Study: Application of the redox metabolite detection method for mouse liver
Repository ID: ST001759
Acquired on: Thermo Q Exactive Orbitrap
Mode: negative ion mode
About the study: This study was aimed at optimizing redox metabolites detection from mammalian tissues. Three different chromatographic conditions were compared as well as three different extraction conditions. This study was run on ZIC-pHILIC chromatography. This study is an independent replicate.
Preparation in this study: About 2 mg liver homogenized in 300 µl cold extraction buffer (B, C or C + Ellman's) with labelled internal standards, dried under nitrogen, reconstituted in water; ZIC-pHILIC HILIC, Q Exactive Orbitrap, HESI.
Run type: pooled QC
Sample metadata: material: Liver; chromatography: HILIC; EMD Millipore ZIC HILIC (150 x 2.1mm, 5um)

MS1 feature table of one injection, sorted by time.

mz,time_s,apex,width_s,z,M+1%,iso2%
227.072,731,5.4e4,9,-,-,-
275.964,731,4.8e4,15,-,-,-
237.967,731,4.7e4,11,-,-,-
639.942,731,4.6e4,13,-,-,-
149.097,731,3.6e4,11,-,-,-
496.902,731,3.6e4,7,-,-,-
221.182,731,3.4e4,9,-,-,-
305.213,731,3.4e4,7,-,-,-
262.908,731,3.0e4,7,-,-,-
257.966,731,2.7e4,7,-,-,-
464.991,731,2.6e4,7,-,-,-
135.986,733,2.3e5,24,-,-,-
230.530,733,1.9e5,10,-,-,-
325.933,733,1.4e5,26,-,-,-
440.945,733,1.3e5,15,-,-,-
462.067,733,1.2e5,13,-,-,-
293.937,733,1.1e5,22,-,-,-
638.033,733,6.2e4,11,-,-,-
434.927,733,6.1e4,12,-,-,-
502.919,733,2.8e4,13,-,-,-
306.077,733,2.6e4,7,-,-,-
626.054,734,3.8e4,9,-,-,-
456.909,734,2.9e4,23,-,-,-
259.961,735,3.3e5,24,-,-,-
198.002,735,2.0e5,15,-,-,-
604.071,735,1.5e5,12,1,28,-
253.944,735,1.5e5,23,-,-,-
125.002,735,1.3e5,26,-,-,-
198.004,735,1.0e5,13,-,-,-
200.994,735,7.6e4,26,-,-,-
163.062,735,6.2e4,340,-,-,-
306.985,735,6.0e4,7,-,-,-
105.022,735,5.7e4,7,-,-,-
301.531,735,5.6e4,7,-,-,-
125.007,735,4.6e4,9,-,-,-
223.134,735,3.9e4,6,-,-,-
239.140,735,3.1e4,7,-,-,-
351.927,735,3.0e4,7,-,-,-
399.901,735,2.8e4,9,-,-,-
484.049,737,4.3e4,11,-,-,-
365.926,738,6.1e4,17,-,-,-
277.959,738,5.6e4,11,-,-,-
359.909,738,4.6e4,29,-,-,-
221.964,738,3.2e4,7,-,-,-
369.000,738,3.2e4,15,-,-,-
166.041,738,3.0e4,77,-,-,-
96.009,738,2.6e4,22,-,-,-
231.031,738,2.6e4,9,-,-,-
197.972,740,9.1e4,9,-,-,-
118.952,740,5.0e4,42,-,-,-
173.009,742,4.9e4,17,-,-,-
172.143,742,3.8e4,139,-,-,-
83.014,742,3.2e4,26,-,-,-
242.221,742,2.7e4,8,-,-,-
306.985,744,1.7e5,6,-,-,-
257.982,744,9.9e4,6,-,-,-
133.014,744,5.2e4,20,-,-,-
171.007,744,5.2e4,13,-,-,-
286.060,744,4.6e4,3,-,-,-
503.055,745,7.5e4,6,-,-,-
96.970,746,2.8e5,64,-,-,-
152.927,746,3.2e4,101,-,-,-
136.962,748,3.0e4,46,-,-,-
140.035,748,2.5e4,15,-,-,-
173.082,751,3.1e4,104,-,-,-
123.009,751,3.0e4,26,-,-,-
346.845,751,2.9e4,11,-,-,-
172.958,753,3.5e5,15,-,-,-
258.891,753,3.4e4,23,-,-,-
176.942,753,2.9e4,18,-,-,-
238.889,753,2.8e4,7,-,-,-
257.982,755,1.8e5,4,-,-,-
503.055,755,8.9e4,4,-,-,-
364.991,755,5.3e4,4,-,-,-
216.015,755,4.7e4,22,-,-,-
177.029,755,4.6e4,7,-,-,-
304.061,755,4.4e4,14,-,-,-
416.947,755,3.8e4,5,-,-,-
286.060,755,3.0e4,4,-,-,-
241.145,755,3.0e4,7,-,-,-
224.916,757,7.9e4,48,-,-,-
280.873,757,3.4e4,23,-,-,-
162.960,759,1.2e5,26,-,-,-
158.944,759,6.5e4,111,-,-,-
212.002,759,3.5e4,22,-,-,-
115.076,762,2.9e5,9,-,-,-
100.986,762,2.1e5,233,-,-,-
173.958,762,7.0e4,126,-,-,-
229.959,764,8.0e4,31,-,-,-
192.920,766,4.2e4,108,-,-,-
121.030,768,3.0e5,26,-,-,-
232.925,768,8.7e4,75,-,-,-
234.872,768,4.7e4,14,-,-,-
237.871,768,4.7e4,17,-,-,-
194.940,768,3.3e4,39,-,-,-
220.936,768,2.9e4,28,-,-,-
240.871,769,7.2e4,15,-,-,-
154.948,770,1.8e5,96,-,-,-
96.977,770,7.3e4,13,-,-,-
238.870,770,6.3e4,14,-,-,-
236.871,770,3.4e4,8,-,-,-
168.013,770,3.1e4,143,-,-,-
239.871,770,2.9e4,11,-,-,-
285.154,772,4.5e4,15,-,-,-
93.019,773,3.3e4,46,-,-,-
115.076,775,3.3e5,26,-,-,-
171.075,775,3.1e4,24,-,-,-
189.004,777,7.7e4,18,-,-,-
295.885,777,5.6e4,14,-,-,-
297.883,777,4.0e4,23,-,-,-
251.016,777,3.0e4,35,-,-,-
90.971,779,2.3e5,259,-,-,-
123.009,779,2.6e4,33,-,-,-
169.124,781,3.4e4,184,-,-,-
257.982,784,8.5e4,7,-,-,-
96.977,784,7.3e4,20,-,-,-
113.061,784,2.7e4,132,-,-,-
122.968,786,1.3e5,225,-,-,-
200.174,786,4.3e4,169,-,-,-
177.029,786,3.4e4,15,-,-,-
162.958,786,3.0e4,13,-,-,-
105.936,788,2.9e4,89,-,-,-
264.908,788,2.8e4,85,-,-,-
224.083,790,3.0e4,9,-,-,-
258.921,791,4.5e4,109,-,-,-
115.076,799,3.0e5,18,-,-,-
117.019,799,1.6e5,268,-,-,-
93.019,799,2.6e4,9,-,-,-
162.961,801,1.4e5,74,-,-,-
334.896,801,4.3e4,99,-,-,-
320.896,803,3.2e4,23,-,-,-
298.914,803,3.0e4,33,-,-,-
183.103,803,2.7e4,42,-,-,-
257.982,805,5.6e4,4,-,-,-
503.055,805,4.2e4,4,-,-,-
166.958,805,3.1e4,37,-,-,-
306.986,807,9.8e4,7,-,-,-
96.977,810,7.5e4,28,-,-,-
134.973,810,3.2e4,46,-,-,-
121.030,812,3.0e5,18,-,-,-
100.986,812,1.9e5,22,-,-,-
74.994,812,4.0e4,154,-,-,-
239.140,814,3.0e4,13,-,-,-
127.040,814,2.7e4,76,-,-,-
174.955,819,4.4e4,102,-,-,-
297.153,819,4.3e4,86,-,-,-
146.966,819,3.0e4,33,-,-,-
306.985,820,2.3e5,4,-,-,-
503.055,820,9.2e4,3,-,-,-
257.981,820,6.9e4,4,-,-,-
458.902,820,4.0e4,5,-,-,-
346.056,820,3.1e4,4,-,-,-
364.991,820,2.7e4,4,-,-,-
137.036,821,5.0e4,162,-,-,-
394.851,823,2.8e4,54,-,-,-
340.204,825,3.7e4,6,-,-,-
296.883,825,3.6e4,9,-,-,-
103.040,825,3.3e4,313,-,-,-
313.931,825,3.1e4,38,-,-,-
503.055,826,1.4e5,3,-,-,-
364.991,826,4.1e4,5,-,-,-
260.992,826,3.5e4,7,-,-,-
426.938,826,3.0e4,13,-,-,-
416.947,826,2.8e4,12,-,-,-
340.125,826,2.7e4,8,-,-,-
306.985,827,3.6e5,4,1,12,-
169.992,827,1.7e5,41,-,-,-
257.981,827,1.6e5,4,1,11,29
213.982,827,1.6e5,28,1,10,-
286.060,827,7.0e4,4,-,-,-
458.902,827,6.2e4,4,-,-,-
171.006,827,5.9e4,13,-,-,-
346.056,827,5.8e4,5,-,-,-
304.061,827,4.3e4,5,-,-,-
93.019,827,3.3e4,29,-,-,-
121.030,830,2.9e5,9,-,-,-
241.145,830,2.7e4,13,-,-,-
117.056,832,3.0e4,136,-,-,-
148.962,834,3.3e4,102,-,-,-
179.056,838,2.9e4,126,-,-,-
100.986,840,2.0e5,64,-,-,-
313.186,843,7.7e4,19,-,-,-
357.027,843,3.4e4,14,-,-,-
391.003,843,3.3e4,25,-,-,-
149.010,843,2.7e4,102,-,-,-
123.009,843,2.6e4,24,-,-,-
257.981,845,3.4e5,3,1,13,28
135.030,845,2.8e5,95,-,-,-
195.051,845,2.4e5,6,-,-,-
115.004,845,2.4e5,12,-,-,-
503.055,845,2.2e5,3,1,24,-
124.007,845,2.1e5,8,-,-,-
286.060,845,1.4e5,4,-,-,-
351.057,845,1.3e5,3,-,-,-
458.903,845,1.1e5,5,1,19,67
364.991,845,9.8e4,3,-,-,-
145.014,845,9.6e4,48,-,-,-
152.989,845,8.5e4,12,-,-,-
570.998,845,8.2e4,3,-,-,-
332.062,845,8.0e4,3,-,-,-
